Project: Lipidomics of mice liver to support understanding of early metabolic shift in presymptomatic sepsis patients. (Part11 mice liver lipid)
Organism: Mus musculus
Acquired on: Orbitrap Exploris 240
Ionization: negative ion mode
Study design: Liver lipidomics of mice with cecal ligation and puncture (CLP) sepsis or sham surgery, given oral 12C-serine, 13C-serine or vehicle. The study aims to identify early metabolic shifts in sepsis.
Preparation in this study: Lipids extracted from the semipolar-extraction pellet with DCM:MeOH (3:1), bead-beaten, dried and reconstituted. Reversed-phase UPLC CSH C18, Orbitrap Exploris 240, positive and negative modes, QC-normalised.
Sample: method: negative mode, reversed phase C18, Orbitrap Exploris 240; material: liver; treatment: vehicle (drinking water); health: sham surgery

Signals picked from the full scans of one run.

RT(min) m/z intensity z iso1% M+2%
14.21 1447.205 9.6e4 1 120 -
14.21 1366.297 8.7e4 1 112 -
14.21 943.652 8.4e4 - - -
14.22 1063.652 2.9e5 1 57 -
14.22 1410.215 2.6e5 1 124 -
14.22 1400.183 2.2e5 1 123 -
14.22 917.648 2.1e5 1 82 42
14.22 368.889 2.1e5 - - -
14.22 876.681 1.8e5 1 52 -
14.22 1420.240 1.8e5 1 110 -
14.22 944.663 1.6e5 1 35 -
14.22 1131.641 1.6e5 1 48 -
14.22 1025.253 1.4e5 1 59 75
14.22 985.636 1.4e5 1 79 58
14.22 911.653 1.3e5 1 47 -
14.22 1435.209 8.5e4 1 102 85
14.23 1415.219 1.5e5 1 75 -
14.23 1053.625 1.2e5 - - -
14.23 1460.195 9.6e4 - - -
14.24 1295.223 8.1e4 - - -
14.25 685.543 4.8e5 1 39 -
14.25 493.242 4.1e5 1 29 -
14.25 210.950 3.3e5 - - -
14.25 684.547 9.7e4 - - -
14.26 757.505 4.2e5 1 48 -
14.26 753.530 1.7e5 1 46 -
14.26 965.194 1.4e5 - - -
14.26 766.401 1.3e5 1 44 75
14.26 758.369 1.0e5 - - -
14.26 219.845 1.0e5 - - -
14.26 756.373 9.7e4 - - -
14.26 893.155 8.1e4 1 68 63
14.27 1354.191 1.2e5 - - -
14.27 1361.210 1.1e5 1 109 -
14.31 1268.174 1.3e5 1 82 83
14.31 1278.210 8.0e4 1 58 53
14.35 310.931 4.5e5 - - -
14.36 762.581 5.1e5 1 51 19
14.36 771.478 3.7e5 - - -
14.36 781.508 3.3e5 1 43 23
14.36 791.537 2.5e5 1 48 -
14.36 773.478 2.3e5 1 70 -
14.36 830.571 1.6e5 - - -
14.36 728.538 1.4e5 - - -
14.36 1353.190 1.3e5 - - -
14.36 1098.202 1.1e5 - - -
14.36 718.855 1.1e5 - - -
14.36 1369.155 1.0e5 1 70 74
14.36 712.838 9.8e4 - - -
14.36 498.848 9.7e4 - - -
14.36 666.841 8.8e4 - - -
14.36 1345.160 8.8e4 - - -
14.36 706.819 8.1e4 - - -
14.36 261.892 8.1e4 - - -
14.36 1343.159 8.0e4 - - -
14.37 1330.212 4.9e5 1 91 83
14.37 203.087 3.3e5 - - -
14.37 646.612 3.1e5 1 29 -
14.37 718.617 3.1e5 1 49 -
14.37 1218.134 3.1e5 - - -
14.37 1340.240 2.2e5 1 83 61
14.37 346.018 2.1e5 - - -
14.37 201.071 1.7e5 - - -
14.37 731.631 1.7e5 - - -
14.37 644.851 1.5e5 - - -
14.37 1355.188 1.3e5 1 76 -
14.37 750.577 1.2e5 - - -
14.37 254.917 1.1e5 - - -
14.37 327.921 1.1e5 - - -
14.37 560.886 1.1e5 - - -
14.37 1414.158 1.0e5 - - -
14.37 761.657 8.7e4 - - -
14.38 446.906 3.2e5 - - -
14.38 1304.194 2.6e5 1 96 78
14.38 203.074 2.3e5 - - -
14.38 786.631 2.0e5 1 70 -
14.38 300.902 1.6e5 - - -
14.38 744.582 1.3e5 - - -
14.38 1421.176 1.3e5 1 96 -
14.38 607.328 1.2e5 - - -
14.38 1458.206 1.1e5 1 120 -
14.38 1397.235 1.1e5 1 116 -
14.38 1314.222 1.0e5 - - -
14.38 726.540 9.2e4 - - -
14.38 227.495 9.0e4 - - -
14.38 805.620 8.0e4 - - -
14.39 856.688 4.6e5 1 56 19
14.39 650.868 1.7e5 - - -
14.39 772.482 1.5e5 - - -
14.39 504.864 1.2e5 - - -
14.39 1368.156 1.1e5 - - -
14.39 395.908 1.0e5 - - -
14.39 620.598 9.1e4 - - -
14.39 565.281 8.6e4 - - -
14.39 1346.160 8.2e4 - - -
14.40 780.581 5.0e5 1 68 -
14.40 736.563 1.7e5 - - -
14.40 1311.188 1.5e5 - - -
14.40 846.660 1.4e5 1 64 -
14.40 924.674 1.4e5 - - -
14.40 745.464 1.4e5 - - -
14.40 755.492 1.3e5 - - -
14.40 1222.131 8.9e4 - - -
14.41 1099.200 1.2e5 1 65 -
14.41 1097.202 1.1e5 - - -
14.41 1301.244 8.2e4 1 123 -
14.42 1187.251 9.4e4 1 118 -
14.42 1191.240 8.2e4 1 48 -
14.45 1463.333 5.4e5 1 132 -
14.45 297.047 3.0e5 1 20 -
14.45 225.025 2.6e5 - - -
14.45 241.056 1.4e5 - - -
14.45 572.852 1.2e5 - - -
14.45 387.097 9.8e4 - - -
14.45 1099.272 8.9e4 1 61 86
14.46 378.918 5.1e5 - - -
14.46 224.027 3.3e5 - - -
14.46 1476.207 3.0e5 1 106 99
14.46 1408.324 2.8e5 1 136 -
14.46 240.059 1.7e5 - - -
14.46 1421.344 1.5e5 1 134 -
14.46 1474.205 1.3e5 1 133 -
14.46 424.911 9.0e4 - - -
14.46 708.826 8.4e4 - - -
14.47 1484.232 1.4e5 1 126 -
14.48 873.708 1.1e5 1 56 -
14.52 1363.209 1.4e5 1 94 56
14.52 1283.195 7.9e4 1 94 -
14.53 1285.193 1.0e5 1 82 74
14.54 1293.225 1.2e5 1 114 -
14.54 707.612 9.8e4 1 50 -
14.56 1248.219 4.7e5 1 102 76
14.56 1247.219 3.7e5 - - -
14.56 1218.135 3.1e5 1 99 76
14.56 1217.134 2.5e5 - - -
14.56 684.608 2.4e5 1 58 39
14.56 711.626 1.8e5 - - -
14.56 346.018 1.5e5 - - -
14.56 1339.266 9.8e4 - - -
14.56 762.622 9.7e4 1 53 -
14.56 219.845 9.3e4 - - -
14.57 1157.167 3.5e5 1 113 -
14.57 1310.189 1.9e5 1 51 -
14.58 1234.258 2.2e5 1 89 74
14.58 668.620 1.8e5 1 47 -
14.58 1233.257 1.7e5 - - -
14.58 1337.275 8.7e4 - - -
14.59 1331.306 4.4e5 1 122 -
14.59 1097.201 9.3e4 1 105 95
14.59 1342.193 8.9e4 1 75 68
14.60 748.402 1.2e5 1 50 -
14.62 706.636 3.0e5 1 41 -
14.62 723.626 9.3e4 1 42 -
14.63 696.607 1.3e5 - - -
14.64 748.607 4.6e5 1 41 9
14.64 693.596 4.4e5 1 55 12
14.64 794.596 1.6e5 1 76 25
14.68 1486.351 5.3e5 1 111 -
14.68 313.078 5.1e5 1 17 14
14.68 1483.344 3.1e5 1 104 85
14.68 224.027 2.2e5 - - -
14.68 297.047 2.1e5 - - -
14.68 1482.343 2.1e5 - - -
14.68 225.025 1.6e5 - - -
14.68 1398.237 1.6e5 1 106 -
14.68 240.058 9.5e4 - - -
14.68 241.056 8.1e4 - - -
14.69 1401.234 9.9e4 1 62 -
14.73 743.139 8.4e4 1 70 71
14.75 1397.237 1.1e5 - - -
14.76 713.574 2.6e5 1 41 -
14.76 781.562 1.5e5 1 43 -
14.76 785.536 1.3e5 1 40 -
14.76 1400.235 1.3e5 - - -
14.82 1187.251 1.5e5 1 111 -
14.83 1189.250 2.1e5 1 56 44
14.84 1405.326 3.0e5 1 128 -
14.84 1158.168 2.8e5 1 93 68
14.84 1416.222 8.3e4 1 80 72
14.86 1157.168 2.3e5 - - -
14.88 239.060 3.1e5 - - -
14.88 313.078 2.3e5 1 24 -
14.88 297.047 1.4e5 - - -
14.88 224.027 1.3e5 - - -
14.88 225.025 1.0e5 - - -
14.88 1337.269 8.4e4 1 131 -
14.91 808.613 2.2e5 1 53 23
14.91 764.594 9.5e4 1 62 -
14.93 1339.268 1.1e5 1 80 -
14.99 1446.953 9.1e4 - - -
15.04 708.651 1.2e5 1 45 -
15.06 1479.346 9.2e4 1 123 -
15.07 239.060 2.1e5 - - -
15.07 313.079 1.6e5 1 18 14
15.07 297.047 8.5e4 - - -
15.16 1443.931 2.7e5 1 68 43
15.19 346.018 1.9e5 1 14 -
15.19 1398.235 9.6e4 - - -
15.21 493.242 4.2e5 1 25 8
15.21 491.359 1.9e5 1 41 -
15.21 212.911 1.3e5 - - -
15.21 421.226 1.2e5 - - -
15.21 219.845 1.0e5 - - -
15.21 873.610 8.0e4 1 46 -
15.22 723.478 1.4e5 2 84 -
15.25 223.028 5.0e5 - - -
15.25 313.078 1.1e5 1 24 16
15.27 1473.980 3.1e5 1 94 40
15.39 1423.964 2.5e5 1 83 42
15.41 1445.948 9.7e4 1 82 -
15.42 223.028 3.3e5 - - -
15.44 1471.962 4.2e5 1 97 42
15.47 1475.995 1.7e5 1 80 34
15.58 223.028 2.0e5 - - -
15.66 1451.995 2.9e5 1 85 44
15.66 1473.977 1.0e5 1 81 54
15.92 805.623 9.5e4 - - -
15.92 607.328 9.1e4 - - -
16.14 514.893 2.6e5 1 11 -
16.14 582.880 2.2e5 - - -
16.16 226.966 2.2e5 1 14 -
16.17 877.662 1.0e5 - - -
16.19 708.826 8.0e4 - - -
16.85 718.854 1.1e5 - - -
16.85 492.362 8.2e4 - - -
16.86 919.707 1.1e5 1 72 47
16.87 640.839 1.1e5 - - -
18.44 228.903 1.1e5 - - -
18.93 277.184 8.4e4 - - -
19.07 393.172 1.2e5 - - -
19.20 297.153 1.4e5 - - -
19.31 329.085 8.2e4 - - -
19.52 299.919 1.4e5 - - -
19.58 230.900 8.7e4 - - -
19.61 231.932 2.5e5 - - -
19.78 364.877 1.3e5 - - -
19.87 366.874 8.3e4 - - -
19.88 296.890 1.8e5 - - -
19.89 323.909 1.7e5 - - -
19.92 357.877 1.1e5 - - -
19.99 379.156 9.3e4 - - -
20.01 384.862 8.5e4 - - -
20.06 333.938 3.4e5 - - -
20.15 298.887 1.2e5 - - -
20.16 265.951 2.9e5 - - -
20.33 459.884 1.3e5 - - -
20.35 502.850 1.1e5 - - -
20.36 255.922 1.2e5 - - -
20.41 595.859 1.5e5 - - -
20.42 652.802 8.0e4 - - -
20.43 201.941 8.3e4 - - -
20.45 663.846 1.4e5 - - -
20.50 527.872 1.4e5 - - -
20.54 204.940 1.2e5 - - -
20.55 434.862 8.4e4 - - -
20.68 394.890 2.0e5 - - -
20.68 326.903 1.1e5 - - -
20.71 391.897 1.3e5 - - -
20.74 308.916 2.1e5 - - -
20.74 731.833 1.3e5 - - -
20.78 202.940 1.0e5 - - -
20.83 553.874 7.9e4 - - -
20.93 435.894 2.0e5 - - -
20.93 240.929 1.7e5 - - -
20.94 367.906 3.3e5 - - -
20.94 543.873 8.2e4 - - -
20.95 512.878 1.5e5 - - -
20.95 706.812 1.2e5 - - -
20.96 238.932 5.0e5 - - -
20.96 503.881 2.3e5 - - -
20.96 568.840 2.0e5 - - -
20.96 704.814 1.6e5 - - -
20.96 500.853 1.6e5 - - -
20.96 432.865 1.3e5 - - -
20.96 570.837 1.1e5 - - -
20.96 458.867 8.2e4 - - -
20.96 720.789 8.1e4 - - -
20.98 646.856 5.3e5 1 14 34
20.98 374.906 4.4e5 - - -
20.98 401.925 2.6e5 - - -
20.98 605.888 2.2e5 - - -
20.98 673.875 1.9e5 - - -
20.98 636.827 1.8e5 - - -
20.98 772.801 1.6e5 - - -
20.98 376.903 1.4e5 - - -
20.98 638.824 1.4e5 - - -
20.98 571.868 1.2e5 - - -
20.98 526.855 1.2e5 - - -
20.98 799.819 1.2e5 - - -
20.98 840.788 1.2e5 - - -
20.99 442.894 5.3e5 - - -
20.99 714.843 5.1e5 1 13 28
20.99 782.830 3.7e5 - - -
20.99 850.818 3.0e5 - - -
20.99 469.913 2.5e5 - - -
20.99 537.901 2.4e5 - - -
20.99 580.866 2.0e5 - - -
20.99 784.830 1.5e5 - - -
20.99 809.845 1.5e5 - - -
20.99 639.856 1.2e5 - - -
20.99 924.755 9.6e4 - - -
20.99 856.766 9.5e4 - - -
20.99 774.800 9.5e4 - - -
20.99 976.761 8.9e4 - - -
20.99 935.790 8.7e4 - - -
20.99 978.761 8.7e4 - - -
20.99 908.776 8.6e4 - - -
21.00 918.806 2.4e5 - - -
21.00 741.860 1.9e5 - - -
21.00 986.793 1.7e5 - - -
21.00 203.074 1.5e5 - - -
21.00 352.911 1.5e5 - - -
21.00 444.891 1.5e5 - - -
21.00 692.848 1.2e5 - - -
21.00 624.861 1.2e5 - - -
21.00 575.863 1.2e5 - - -
21.00 732.816 1.1e5 - - -
21.00 800.804 1.0e5 - - -
21.00 689.846 9.7e4 - - -
21.00 896.810 9.2e4 - - -
21.00 420.899 8.5e4 - - -
21.00 368.907 8.0e4 - - -
21.01 996.822 2.8e5 - - -
21.01 838.853 2.6e5 - - -
21.01 371.901 2.4e5 - - -
21.01 439.888 2.1e5 - - -
21.01 507.875 1.8e5 - - -
21.01 643.850 1.8e5 - - -
21.01 915.799 1.6e5 - - -
21.01 852.818 1.6e5 - - -
21.01 711.837 1.6e5 - - -
21.01 760.836 1.5e5 - - -
21.01 787.847 1.4e5 1 46 -
21.01 828.823 1.4e5 - - -
21.01 847.812 1.2e5 - - -
21.01 621.861 1.2e5 - - -
21.01 556.874 1.1e5 - - -
21.01 842.790 1.1e5 - - -
21.01 239.950 1.1e5 - - -
21.01 680.883 1.0e5 - - -
21.01 682.883 1.0e5 - - -
21.01 379.931 9.3e4 - - -
21.01 284.924 8.4e4 - - -
21.01 217.865 8.4e4 - - -
21.01 863.783 8.4e4 - - -
21.01 354.909 7.9e4 - - -
21.02 634.890 5.1e5 1 27 19
21.02 430.928 4.9e5 1 23 12
21.02 702.877 4.7e5 1 24 18
21.02 928.834 4.4e5 - - -
21.02 770.865 3.9e5 1 24 24
21.02 876.821 3.7e5 1 35 -
21.02 944.810 3.1e5 1 40 -
21.02 906.840 2.6e5 - - -
21.02 779.824 1.9e5 - - -
21.02 1064.812 1.9e5 - - -
21.02 688.833 1.8e5 - - -
21.02 824.809 1.8e5 1 77 -
21.02 974.827 1.7e5 - - -
21.02 1058.789 1.6e5 - - -
21.02 892.796 1.6e5 1 80 -
21.02 776.815 1.6e5 - - -
21.02 1006.778 1.6e5 - - -
21.02 402.885 1.5e5 - - -
21.02 1132.798 1.5e5 - - -
21.02 1080.783 1.4e5 - - -
21.02 1042.816 1.3e5 - - -
21.02 1028.771 1.3e5 - - -
21.02 1126.776 1.2e5 - - -
21.02 1048.764 1.2e5 1 61 -
21.02 708.829 1.2e5 - - -
21.02 1096.757 1.1e5 - - -
21.02 988.791 1.1e5 - - -
21.02 1190.756 1.0e5 - - -
21.02 1004.767 9.6e4 - - -
21.02 992.745 9.3e4 - - -
21.02 846.802 8.3e4 - - -
21.03 808.834 5.5e5 - - -
21.03 718.854 5.5e5 1 22 14
21.03 468.897 4.5e5 - - -
21.03 498.915 4.0e5 1 27 21
21.03 203.087 3.8e5 - - -
21.03 343.995 2.8e5 - - -
21.03 866.798 2.6e5 - - -
21.03 922.816 2.6e5 - - -
21.03 662.831 2.4e5 - - -
21.03 870.804 2.3e5 1 74 -
21.03 400.909 2.2e5 - - -
21.03 1012.796 2.0e5 1 36 -
21.03 990.804 1.9e5 - - -
21.03 1002.773 1.9e5 - - -
21.03 1138.748 1.7e5 - - -
21.03 960.784 1.6e5 - - -
21.03 332.922 1.6e5 - - -
21.03 844.802 1.6e5 - - -
21.03 938.792 1.5e5 1 61 -
21.03 756.820 1.5e5 1 78 -
21.03 848.811 1.4e5 - - -
21.03 912.789 1.3e5 - - -
21.03 201.071 1.2e5 - - -
